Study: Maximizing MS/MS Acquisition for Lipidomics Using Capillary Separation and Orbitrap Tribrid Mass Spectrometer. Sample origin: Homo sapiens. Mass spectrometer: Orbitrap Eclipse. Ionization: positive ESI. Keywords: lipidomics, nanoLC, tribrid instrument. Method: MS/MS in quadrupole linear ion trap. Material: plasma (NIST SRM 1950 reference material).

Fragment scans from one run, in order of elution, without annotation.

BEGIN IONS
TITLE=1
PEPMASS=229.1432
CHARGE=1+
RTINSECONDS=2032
54.9381 115
57.0120 46
68.9990 160
83.0420 58
88.0871 106
95.0331 85
100.0421 999
104.9550 58
108.0270 94
109.1140 62
114.0760 108
115.0710 72
150.9480 63
END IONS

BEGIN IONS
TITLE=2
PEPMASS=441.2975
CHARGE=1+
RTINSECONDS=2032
56.9540 63
81.0561 68
83.0080 45
95.0570 65
97.0570 48
99.0260 999
109.0871 74
111.1420 61
135.1290 62
153.1091 53
159.0320 189
181.0290 100
265.2520 49
315.1140 50
352.1900 424
353.0900 42
381.2750 217
385.2670 57
END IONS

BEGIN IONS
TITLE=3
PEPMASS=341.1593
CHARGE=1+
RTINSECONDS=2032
54.9111 155
56.8971 171
69.0260 57
71.0170 136
73.0130 999
75.0210 41
81.0201 133
85.0360 72
91.0350 948
95.0350 84
99.0841 935
109.1030 42
123.0510 47
298.9740 60
323.1230 45
324.7921 201
325.1320 179
END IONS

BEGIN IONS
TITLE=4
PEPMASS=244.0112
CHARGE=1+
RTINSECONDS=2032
54.9391 630
72.9891 220
80.9800 48
83.1170 999
95.0460 45
97.0760 41
111.9860 59
114.0441 45
129.9701 54
157.9330 45
159.9020 100
180.1310 54
188.0170 63
215.8690 63
216.2050 82
226.1190 109
END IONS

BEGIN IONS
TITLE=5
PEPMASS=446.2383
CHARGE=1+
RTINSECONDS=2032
73.0041 294
91.0600 261
98.9761 762
148.9971 232
150.0101 95
167.1310 166
167.9730 83
185.0961 150
186.0820 158
203.0641 439
204.1680 478
204.8690 140
205.2381 87
225.1260 90
341.8160 150
342.3270 86
358.9130 388
360.0190 999
END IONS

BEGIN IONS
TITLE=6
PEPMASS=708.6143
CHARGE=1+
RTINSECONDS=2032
71.0490 187
80.9910 275
184.1141 686
263.1861 294
407.3400 999
409.2921 643
409.6630 231
411.4060 969
495.2740 242
521.4190 373
549.6700 280
551.2490 229
575.2310 261
603.4611 370
603.7941 427
634.1860 262
649.6040 296
708.6090 582
END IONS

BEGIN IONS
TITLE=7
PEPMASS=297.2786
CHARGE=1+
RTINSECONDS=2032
54.9440 208
56.9361 368
69.0461 230
70.9750 150
73.0180 237
81.0110 164
83.0830 145
85.0811 107
90.9960 254
93.0950 124
97.1080 196
121.0800 119
225.0570 289
225.9901 137
227.0350 999
229.0330 150
279.2440 114
283.0490 255
END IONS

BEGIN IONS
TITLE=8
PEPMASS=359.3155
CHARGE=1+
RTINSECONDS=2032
54.8961 56
57.0340 113
69.0550 46
71.0091 124
72.9930 77
81.0710 73
91.0290 95
95.0540 62
97.1300 92
99.0991 999
100.0540 415
109.1170 102
177.1170 48
269.9980 130
325.1301 43
341.2810 42
END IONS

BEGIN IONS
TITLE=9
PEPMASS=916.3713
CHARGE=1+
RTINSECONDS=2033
86.0671 999
111.0400 558
258.7771 526
283.9150 763
325.6970 722
355.0171 852
579.2421 640
597.4490 547
603.6040 461
624.0471 508
626.4540 660
632.5721 652
646.0670 523
646.6390 606
648.5081 584
760.0410 750
772.5880 915
872.3670 831
END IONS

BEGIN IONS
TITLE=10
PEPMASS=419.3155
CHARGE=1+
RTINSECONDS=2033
56.9720 537
58.0340 138
68.9690 121
71.0000 604
71.9880 229
72.9360 159
81.0021 136
96.9941 99
109.1200 91
122.9971 149
136.9280 107
149.0480 711
150.0631 367
151.0120 237
171.0840 999
172.1390 564
222.0690 94
403.3300 245
END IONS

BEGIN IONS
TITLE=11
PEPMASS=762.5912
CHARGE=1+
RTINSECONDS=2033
86.0761 41
184.1060 999
185.0551 241
186.0070 113
END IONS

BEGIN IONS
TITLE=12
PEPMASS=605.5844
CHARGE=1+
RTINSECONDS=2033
71.0130 43
81.0780 57
83.0920 66
85.0720 40
95.0720 106
97.0431 63
109.0680 53
225.2340 68
236.2260 42
237.2780 59
264.2780 341
265.2841 324
299.3110 829
346.3900 999
570.5360 687
587.6450 41
END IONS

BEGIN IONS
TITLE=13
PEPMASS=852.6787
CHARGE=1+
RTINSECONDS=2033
86.0510 160
147.0111 131
149.0401 74
169.0030 48
184.0051 999
184.8101 105
185.1470 51
222.0930 48
224.9800 87
227.1640 123
228.0261 44
240.8410 53
242.0480 54
283.1331 49
283.9670 72
648.5910 133
670.6560 374
794.6370 780
END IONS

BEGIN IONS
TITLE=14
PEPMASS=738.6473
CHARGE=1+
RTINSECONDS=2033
94.9840 55
125.1671 58
184.0450 999
185.0280 217
185.9250 66
282.2280 62
395.1311 42
493.7881 50
551.5471 47
599.5110 180
617.9391 59
681.5430 44
722.6800 61
END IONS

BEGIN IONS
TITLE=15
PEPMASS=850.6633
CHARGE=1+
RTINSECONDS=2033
149.0121 380
167.0101 346
184.0590 911
221.0970 633
222.0630 291
223.0981 420
225.0771 741
226.0450 416
227.0291 712
228.0030 194
239.0810 999
240.1170 566
241.0580 571
295.1700 243
297.0811 320
299.0080 462
299.9960 352
301.0530 519
END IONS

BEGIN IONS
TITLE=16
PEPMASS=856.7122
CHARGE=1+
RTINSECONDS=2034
86.0780 108
184.0680 999
185.0661 250
186.0810 43
675.5330 223
799.6450 60
END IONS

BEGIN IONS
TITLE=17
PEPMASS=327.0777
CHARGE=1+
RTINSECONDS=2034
57.0000 114
67.0041 41
72.9850 58
91.0621 107
98.9850 313
123.0660 59
174.8931 45
221.0820 611
225.0600 287
232.9801 53
233.8550 47
239.0680 999
268.0441 55
282.3510 65
293.1641 44
311.0061 46
END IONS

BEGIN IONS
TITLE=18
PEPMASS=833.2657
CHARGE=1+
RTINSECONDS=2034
149.0161 362
167.0450 261
184.1310 678
221.0590 371
222.0520 230
223.0590 191
225.0840 565
226.0800 254
227.0350 484
239.0660 591
240.0870 205
241.1170 484
298.9450 466
300.0920 253
301.1180 273
355.0970 280
650.6160 999
774.6490 662
END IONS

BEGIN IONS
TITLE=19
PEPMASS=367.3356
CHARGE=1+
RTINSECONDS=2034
55.0150 53
56.9481 108
58.9480 104
69.0680 71
71.0860 46
95.0341 84
97.0931 84
107.0780 47
109.0850 54
111.0331 69
123.1440 67
145.0351 67
147.0500 53
159.0620 83
173.1120 55
197.0421 999
311.2030 48
349.1720 55
END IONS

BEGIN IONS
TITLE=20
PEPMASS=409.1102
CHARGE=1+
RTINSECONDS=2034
56.9490 76
68.9011 67
70.9880 201
83.0930 86
95.0630 127
100.9960 67
109.0580 79
111.1090 63
123.1390 124
149.0280 59
169.0550 46
211.0351 54
229.0100 999
237.0800 46
270.9660 757
280.0650 62
349.0010 117
391.0300 85
END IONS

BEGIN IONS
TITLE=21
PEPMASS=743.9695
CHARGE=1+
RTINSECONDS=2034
184.0420 726
356.7631 166
412.7390 592
427.4611 146
427.9840 320
441.7691 103
454.7580 545
469.6670 376
496.9150 869
510.8210 232
511.8210 999
526.0020 245
538.9941 992
578.8251 152
620.4290 105
620.7791 698
621.0930 393
701.9781 130
END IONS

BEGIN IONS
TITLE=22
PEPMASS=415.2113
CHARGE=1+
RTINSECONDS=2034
74.0041 41
91.1170 48
110.9591 48
119.0981 999
120.1060 570
344.7851 46
345.9590 75
END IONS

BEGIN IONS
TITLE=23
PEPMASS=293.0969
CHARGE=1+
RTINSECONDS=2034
56.8991 98
58.9300 103
69.0140 64
70.9990 52
83.0130 59
92.9841 43
95.0000 56
101.0660 643
109.1160 69
123.0470 999
135.1081 50
148.9810 223
177.0530 56
197.0181 173
237.0220 55
275.2690 50
END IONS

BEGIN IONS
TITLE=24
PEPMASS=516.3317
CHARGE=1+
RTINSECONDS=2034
84.9030 62
88.0640 42
102.1161 999
119.0910 356
126.9940 100
133.1020 52
135.1171 58
326.1460 41
327.2410 126
354.9930 89
355.3770 187
415.1521 54
426.1831 59
491.3690 67
498.4211 51
END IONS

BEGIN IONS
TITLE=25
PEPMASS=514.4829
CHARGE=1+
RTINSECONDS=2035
70.9760 47
88.0120 999
100.0781 243
287.0400 47
356.8081 276
384.9010 345
385.7570 41
398.8421 57
399.7350 80
426.7900 148
458.3900 87
END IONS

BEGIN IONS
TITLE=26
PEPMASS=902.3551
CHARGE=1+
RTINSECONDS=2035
147.0410 94
184.0160 181
697.6000 104
719.7531 454
843.6680 999
END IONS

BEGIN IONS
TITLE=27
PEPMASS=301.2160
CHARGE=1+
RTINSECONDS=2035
55.0120 345
57.0810 395
85.0501 294
96.9610 377
99.0390 571
104.9621 363
113.0050 451
121.0320 318
131.0090 317
135.0930 493
159.0100 456
173.1060 467
185.0930 325
186.8010 377
241.9771 477
254.9670 454
283.1900 999
285.2521 326
END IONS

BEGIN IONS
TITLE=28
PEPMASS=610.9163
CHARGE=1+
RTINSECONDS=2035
167.0290 159
239.2011 112
240.1110 84
264.3040 80
286.1060 94
299.0630 190
300.2930 182
355.0001 810
355.3990 114
355.9970 999
379.2371 91
415.9170 89
426.9390 137
468.8630 208
510.7880 145
511.1030 108
514.9220 178
575.3041 158
END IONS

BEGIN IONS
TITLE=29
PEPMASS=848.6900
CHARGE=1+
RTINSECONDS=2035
148.9850 359
167.0600 300
184.0851 216
221.1110 717
222.0640 223
223.1360 184
225.0690 817
226.0560 239
227.0670 370
239.0031 999
240.0240 328
241.0130 284
295.0580 379
296.1090 167
297.1130 163
299.0560 566
301.1060 214
369.0240 213
END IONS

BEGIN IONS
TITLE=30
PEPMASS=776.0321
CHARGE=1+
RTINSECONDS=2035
184.0211 294
316.3660 417
385.0121 200
400.7430 186
426.8180 706
441.7300 290
468.8441 786
483.7600 499
510.9661 999
514.8571 859
515.9930 246
542.8840 599
564.8411 185
578.8821 987
592.5780 250
606.0190 432
634.7310 224
716.0021 759
END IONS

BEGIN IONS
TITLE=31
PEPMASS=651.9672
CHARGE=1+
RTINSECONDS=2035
264.2660 86
266.2760 97
267.2110 72
283.2480 76
284.3240 160
338.3430 97
355.6880 92
383.9270 112
425.7170 281
440.8360 122
467.8500 242
482.7550 116
509.9940 198
524.8961 222
551.9150 479
552.4330 72
615.5400 82
633.7001 999
END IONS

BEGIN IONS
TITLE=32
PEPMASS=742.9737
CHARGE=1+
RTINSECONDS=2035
86.0951 78
184.0300 999
411.6981 64
440.7180 61
453.6880 152
467.8340 74
468.6930 95
469.1031 89
469.7021 60
495.8050 306
504.5570 78
510.9130 220
537.9410 443
577.8670 66
619.0991 64
619.6021 87
620.0471 247
683.5790 84
END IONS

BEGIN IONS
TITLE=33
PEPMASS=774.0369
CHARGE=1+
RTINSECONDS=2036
148.9800 464
167.0430 430
183.9691 999
221.1260 808
222.0011 257
225.0421 790
226.0091 259
227.0161 217
239.1021 650
240.0050 582
295.1900 714
296.1700 368
299.0670 634
300.1840 259
370.0400 286
507.9330 503
511.7900 309
540.0441 236
END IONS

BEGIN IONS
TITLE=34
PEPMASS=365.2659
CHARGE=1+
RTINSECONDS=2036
56.8991 999
71.0351 355
80.9720 321
82.9881 385
85.0071 343
123.1261 635
137.0281 330
143.1161 313
148.9550 412
150.9940 598
155.1190 296
164.9971 438
202.2160 309
210.9260 552
235.2241 356
253.2120 305
305.0881 638
347.1261 524
END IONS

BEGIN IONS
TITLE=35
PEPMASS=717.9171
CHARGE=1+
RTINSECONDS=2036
184.0650 999
356.7340 169
400.6960 201
426.8581 123
428.7240 464
443.9600 136
469.4831 116
470.9550 414
496.0470 143
511.0970 150
512.9371 621
524.0461 210
538.8630 292
544.8530 263
553.1080 106
565.6650 178
580.8420 276
607.9520 417
END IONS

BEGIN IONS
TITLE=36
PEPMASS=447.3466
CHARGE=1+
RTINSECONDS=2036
56.9940 256
71.0281 368
73.0740 192
85.0441 178
91.0070 171
91.8631 143
95.0290 78
99.0180 145
148.9891 999
150.0850 571
167.0160 276
170.9630 110
225.0000 93
343.9861 112
354.2661 96
359.9601 215
361.0041 202
362.0730 463
END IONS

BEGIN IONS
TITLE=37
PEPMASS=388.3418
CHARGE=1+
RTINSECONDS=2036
57.0220 159
71.0280 186
73.0000 48
90.9571 46
101.0680 239
111.0440 594
129.0800 999
147.0051 572
223.0761 66
228.1870 48
282.3430 43
284.9250 105
355.0240 163
388.3401 195
END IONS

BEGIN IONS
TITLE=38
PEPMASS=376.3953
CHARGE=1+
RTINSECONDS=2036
70.9620 322
81.1040 299
95.1011 787
97.1040 510
98.9911 319
100.1171 286
123.1210 298
135.0610 547
146.9670 431
149.1101 575
161.1310 562
175.1901 272
215.1650 552
215.9460 367
242.1531 287
285.1360 296
334.2200 341
341.2150 999
END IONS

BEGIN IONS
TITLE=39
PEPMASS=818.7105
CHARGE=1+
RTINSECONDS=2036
86.0770 57
184.0040 999
185.0730 166
186.0831 84
635.6310 76
759.5610 110
END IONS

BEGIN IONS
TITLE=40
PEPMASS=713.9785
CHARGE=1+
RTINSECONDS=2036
354.7140 323
382.7520 887
398.7621 168
423.9580 113
424.6760 544
425.0451 434
439.6990 320
466.8391 738
481.9611 189
508.9800 999
512.8540 343
525.1420 123
540.9740 328
562.6780 187
576.8580 690
589.8940 263
603.8130 280
604.1750 129
END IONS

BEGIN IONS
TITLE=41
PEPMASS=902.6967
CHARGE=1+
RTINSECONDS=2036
146.9611 70
184.0830 999
305.8881 70
341.1761 64
627.6481 153
699.7960 42
721.6331 145
844.5350 62
845.6830 375
END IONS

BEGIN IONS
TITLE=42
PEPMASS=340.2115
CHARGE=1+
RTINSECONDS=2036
54.9310 373
57.0221 999
68.9671 378
83.0400 416
85.1210 240
97.0511 392
110.0841 295
110.9560 283
149.0521 233
151.0331 232
193.0540 261
209.0730 276
210.1761 526
213.1450 362
221.2130 394
227.2190 771
249.1430 369
284.1600 384
END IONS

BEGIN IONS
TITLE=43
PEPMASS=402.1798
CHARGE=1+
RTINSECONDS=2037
72.9650 153
99.0960 604
100.0450 257
149.0300 248
150.0091 137
167.0700 232
171.1190 308
185.0631 186
221.0920 314
222.0381 425
224.9460 694
225.9910 999
227.1260 136
239.1051 298
240.1060 638
296.0660 791
300.0330 249
314.0970 152
END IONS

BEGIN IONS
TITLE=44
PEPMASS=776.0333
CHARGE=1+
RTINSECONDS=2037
358.7770 188
386.8200 293
401.7160 199
402.6991 235
427.8150 209
429.0200 394
470.8841 633
485.8521 284
512.8691 999
514.8650 173
516.8190 526
528.8630 260
544.8301 703
554.8850 318
581.0261 654
593.8411 235
608.0460 323
718.0640 709
END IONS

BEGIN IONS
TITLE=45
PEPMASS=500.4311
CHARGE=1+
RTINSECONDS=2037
74.0370 999
203.0660 156
444.2250 68
END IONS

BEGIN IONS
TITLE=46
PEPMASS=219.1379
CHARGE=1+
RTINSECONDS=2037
54.9540 188
55.9420 107
82.9550 165
84.0720 96
100.0740 999
101.0441 156
101.9770 77
111.0580 337
112.0331 360
128.0780 70
129.0880 112
147.0581 66
154.9870 108
156.1280 512
160.0881 69
173.9180 202
176.0171 103
202.9980 79
END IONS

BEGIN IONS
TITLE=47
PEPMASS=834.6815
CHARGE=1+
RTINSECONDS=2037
86.0680 56
183.9881 999
651.5460 124
775.5960 68
END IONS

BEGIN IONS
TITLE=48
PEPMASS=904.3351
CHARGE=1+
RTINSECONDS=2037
86.0880 159
149.0220 178
167.1140 58
184.0250 999
223.0401 953
225.0220 393
278.3161 65
279.0830 86
295.1520 57
299.0921 108
305.9130 84
341.1641 169
358.8880 98
627.6000 258
653.7070 63
721.5671 134
845.7261 382
886.4901 119
END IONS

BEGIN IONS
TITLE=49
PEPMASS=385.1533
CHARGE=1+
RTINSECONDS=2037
73.0040 176
91.1131 195
148.9540 196
151.0410 160
167.0010 161
221.1070 210
222.9850 339
225.0110 612
225.9870 220
226.9641 999
229.0620 188
239.0460 115
241.0560 397
297.1141 162
299.1281 171
301.0781 183
331.0561 140
359.0100 182
END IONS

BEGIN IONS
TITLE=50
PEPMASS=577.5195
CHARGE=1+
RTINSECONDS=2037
67.0440 228
69.0110 178
71.0650 386
81.0250 615
82.8960 467
85.0800 239
93.0840 118
95.0561 999
97.0661 384
109.1311 566
111.1430 247
120.9990 122
135.0540 334
137.0601 182
149.0911 225
151.1621 163
247.2610 133
265.0430 169
END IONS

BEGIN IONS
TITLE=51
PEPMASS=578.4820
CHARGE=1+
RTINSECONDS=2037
81.0590 216
83.0950 463
85.0890 303
97.1271 248
109.1000 330
202.1780 160
239.0270 169
266.1311 173
267.1911 332
283.0020 528
286.3161 164
294.9791 179
306.7610 151
307.1470 974
335.2631 276
531.4351 999
560.5941 248
561.4210 676
END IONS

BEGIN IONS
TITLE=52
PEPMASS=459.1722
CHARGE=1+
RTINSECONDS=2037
72.9751 195
91.0050 176
123.0841 151
149.0650 407
149.9681 178
158.9121 775
166.9721 429
220.9550 226
222.0270 257
225.1090 492
226.0080 336
238.8330 195
239.2170 308
240.0980 362
296.1771 131
299.0360 359
300.1100 251
383.3730 999
END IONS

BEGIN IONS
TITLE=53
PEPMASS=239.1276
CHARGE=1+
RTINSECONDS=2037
44.9191 546
54.9870 143
56.9811 533
58.9970 163
69.0080 166
70.9701 156
73.0410 456
81.1101 152
89.0891 386
91.0221 738
95.0691 312
97.0961 185
104.9181 487
123.0540 258
133.0020 199
197.1670 196
220.8670 219
221.1900 999
END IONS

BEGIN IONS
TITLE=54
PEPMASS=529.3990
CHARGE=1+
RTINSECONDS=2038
102.0991 148
104.1401 671
184.0811 999
511.3580 160
END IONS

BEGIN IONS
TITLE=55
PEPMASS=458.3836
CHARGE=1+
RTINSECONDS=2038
88.0580 66
109.1390 200
127.1050 999
139.0751 120
148.9271 58
152.8990 207
181.1300 358
199.1111 260
203.2310 335
306.2300 56
308.3571 668
313.6880 70
335.0080 57
339.1480 52
356.3420 53
359.0710 53
396.2060 64
441.1100 55
END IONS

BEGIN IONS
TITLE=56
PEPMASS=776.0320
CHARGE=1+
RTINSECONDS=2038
428.7280 310
429.7250 289
430.1481 384
443.7931 279
471.7991 601
486.8910 463
499.0910 286
514.1000 879
540.1070 306
545.8351 811
556.0950 307
582.0541 999
588.0380 306
594.8130 373
609.1130 310
717.8270 287
718.9711 953
762.4241 291
END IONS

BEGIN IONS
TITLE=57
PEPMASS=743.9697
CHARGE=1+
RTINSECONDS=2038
86.1160 44
184.0611 446
185.0600 64
286.3451 999
385.6880 45
414.7680 73
471.7110 57
498.8850 105
513.7650 80
514.1461 58
540.7310 82
541.0760 105
622.3740 49
622.8541 148
END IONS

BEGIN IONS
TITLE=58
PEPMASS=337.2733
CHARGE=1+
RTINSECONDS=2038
57.0060 999
59.0441 734
71.0360 336
81.0741 361
83.0800 229
85.0451 275
87.0331 452
97.0011 346
121.0720 291
123.0960 430
133.0770 300
137.1231 268
160.9640 239
203.0890 267
221.1070 229
249.1850 603
277.2920 649
319.3360 234
END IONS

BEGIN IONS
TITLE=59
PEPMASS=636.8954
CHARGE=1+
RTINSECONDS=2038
102.1071 410
264.3130 507
337.1660 311
338.2620 357
385.6740 396
400.4930 313
401.7261 518
429.7180 498
430.0340 432
443.9060 491
471.4831 999
485.8280 828
498.0260 434
499.8951 425
555.9910 568
563.9040 378
582.3670 334
602.4241 397
END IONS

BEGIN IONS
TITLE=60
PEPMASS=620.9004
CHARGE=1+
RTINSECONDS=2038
236.1830 197
252.2890 138
264.2231 999
282.2841 188
323.2510 66
358.7710 58
401.6640 127
402.3520 71
456.8250 278
471.9581 114
496.7440 59
498.7661 186
513.8651 281
539.0320 64
540.8860 376
580.9010 98
586.6630 88
604.5920 181
END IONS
